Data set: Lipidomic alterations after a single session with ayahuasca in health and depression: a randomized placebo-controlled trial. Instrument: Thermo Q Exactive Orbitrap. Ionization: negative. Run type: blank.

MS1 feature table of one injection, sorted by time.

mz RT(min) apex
536.2713 13.55 2.4e5
974.5651 13.55 2.3e5
473.2755 13.55 2.2e5
389.1819 13.55 2.0e5
425.0404 13.55 1.9e5
296.0656 13.55 1.9e5
550.2511 13.55 1.8e5
596.2920 13.55 1.5e5
473.2391 13.55 1.4e5
409.1634 13.57 2.5e5
467.2054 13.57 2.4e5
489.2704 13.57 1.9e5
395.1840 13.57 1.9e5
531.3169 13.57 1.5e5
491.2468 13.57 1.4e5
419.2288 13.57 1.3e5
375.2027 13.58 2.0e5
403.1974 13.58 1.8e5
417.2500 13.58 1.7e5
333.1557 13.58 1.7e5
375.2389 13.58 1.5e5
381.3371 13.58 1.1e5
219.9991 13.59 3.4e5
162.0197 13.59 3.2e5
239.1288 13.59 1.9e5
145.0869 13.59 1.8e5
275.1503 13.59 1.3e5
377.9889 13.59 1.3e5
359.0843 13.59 1.2e5
408.1515 13.59 1.1e5
405.2130 13.59 1.1e5
127.9965 13.59 1.0e5
125.8994 13.60 2.6e5
449.0982 13.60 1.2e5
403.2339 13.60 1.1e5
301.1657 13.61 2.0e5
419.2655 13.61 1.9e5
361.1870 13.61 1.7e5
142.0120 13.61 1.2e5
470.2794 13.63 1.9e5
433.2443 13.63 1.4e5
975.5683 13.63 1.4e5
682.9725 13.63 1.3e5
543.2841 13.63 1.3e5
327.1448 13.63 1.0e5
255.1239 13.64 1.6e5
129.9758 13.64 1.0e5
550.2872 13.64 9.7e4
457.2797 13.64 9.2e4
217.0909 13.65 2.9e5
317.1968 13.65 2.3e5
391.1975 13.65 2.0e5
503.2860 13.65 1.6e5
209.9689 13.65 1.6e5
757.9972 13.65 1.1e5
481.2217 13.65 1.1e5
538.2500 13.65 1.1e5
508.2393 13.65 1.0e5
136.8631 13.66 4.4e5
264.9462 13.66 4.1e5
216.9203 13.66 3.6e5
257.1395 13.66 2.6e5
627.0182 13.66 1.8e5
141.0625 13.66 1.7e5
367.0290 13.66 1.2e5
165.0407 13.66 8.1e4
279.9181 13.68 3.6e5
227.1292 13.68 2.0e5
438.9678 13.68 8.7e4
392.1564 13.69 1.2e5
113.0244 13.69 9.9e4
351.1218 13.69 9.4e4
434.2036 13.69 8.7e4
442.1933 13.69 8.5e4
125.9002 13.70 3.1e5
140.9734 13.70 1.5e5
276.9585 13.70 8.7e4
127.8973 13.71 1.5e5
369.3014 13.71 9.6e4
173.0818 13.73 3.3e5
141.0111 13.73 3.3e5
247.0136 13.73 2.3e5
171.0273 13.73 2.0e5
457.2442 13.73 1.0e5
211.0978 13.73 8.2e4
225.1495 13.73 6.8e4
157.9941 13.74 7.2e4
174.0020 13.75 2.7e5
167.0714 13.75 7.0e4
358.9346 13.76 4.4e5
352.9173 13.76 3.9e5
197.9632 13.76 3.0e5
434.9201 13.76 2.5e5
440.9377 13.76 1.7e5
899.5822 13.76 1.4e5
172.1061 13.76 1.1e5
100.9336 13.76 8.2e4
122.0248 13.76 8.2e4
282.9483 13.77 2.2e5
213.0155 13.77 2.1e5
204.0001 13.77 1.8e5
230.0283 13.77 1.2e5
473.2758 13.77 1.0e5
185.0278 13.77 9.8e4
371.2078 13.77 7.6e4
287.1500 13.77 6.8e4
280.2365 13.77 6.7e4
178.9631 13.79 3.2e5
117.0194 13.79 2.6e5
141.0239 13.79 2.3e5
260.9537 13.79 9.9e4
216.9095 13.79 9.4e4
292.9054 13.79 7.9e4
137.0356 13.79 7.8e4
148.9701 13.80 2.1e5
223.7984 13.80 1.8e5
141.0627 13.80 9.7e4
130.0589 13.80 8.7e4
260.8734 13.80 7.9e4
147.9630 13.82 1.4e5
225.7960 13.82 1.2e5
149.0607 13.84 7.3e4
126.9872 13.84 7.2e4
270.0878 13.84 7.0e4
431.0301 13.85 1.1e5
840.5769 13.86 9.5e4
519.2406 13.86 8.7e4
212.1292 13.86 7.2e4
386.9700 13.87 1.3e5
160.9114 13.89 1.0e5
217.0717 13.90 6.9e4
